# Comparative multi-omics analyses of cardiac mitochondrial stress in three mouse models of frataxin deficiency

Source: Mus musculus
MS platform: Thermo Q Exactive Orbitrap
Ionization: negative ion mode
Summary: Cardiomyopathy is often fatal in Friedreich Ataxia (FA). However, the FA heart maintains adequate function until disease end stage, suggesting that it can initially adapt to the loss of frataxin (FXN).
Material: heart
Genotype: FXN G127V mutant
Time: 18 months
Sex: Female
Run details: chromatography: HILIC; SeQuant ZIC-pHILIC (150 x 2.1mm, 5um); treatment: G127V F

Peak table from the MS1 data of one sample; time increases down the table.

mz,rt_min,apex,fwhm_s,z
164.077,6.73,3.3e4,13,-
121.944,6.73,3.0e4,14,-
160.999,6.73,2.6e4,19,-
451.089,6.73,2.4e4,15,-
486.066,6.73,1.6e4,6,-
261.029,6.76,1.0e5,14,-
149.989,6.76,5.4e4,26,-
191.035,6.76,2.3e4,79,-
119.947,6.78,7.3e4,16,-
306.083,6.78,4.4e4,14,-
229.069,6.78,2.5e4,9,-
103.036,6.80,1.6e5,14,-
103.043,6.80,1.3e5,18,-
147.045,6.80,9.2e4,16,-
103.045,6.80,6.4e4,13,-
277.056,6.80,4.7e4,13,-
103.046,6.80,3.3e4,13,-
185.056,6.80,1.9e4,16,-
213.186,6.80,1.7e4,34,-
254.015,6.82,1.7e5,16,-
103.068,6.82,5.7e4,15,-
142.998,6.82,5.0e4,31,-
194.049,6.82,4.5e4,15,-
320.087,6.82,2.1e4,19,-
128.018,6.82,1.9e4,16,-
135.066,6.82,1.8e4,13,-
267.124,6.82,1.7e4,8,-
140.072,6.82,1.5e4,14,-
246.074,6.84,9.9e4,18,1
125.900,6.84,2.9e4,8,-
219.977,6.84,2.6e4,32,-
293.066,6.84,2.4e4,14,-
201.088,6.86,7.4e4,12,-
143.991,6.86,5.1e4,31,-
249.049,6.86,4.7e4,15,-
186.041,6.86,2.0e4,30,-
193.062,6.86,1.7e4,29,-
103.004,6.88,4.3e4,19,-
163.018,6.88,4.0e4,11,-
83.050,6.88,1.8e4,15,-
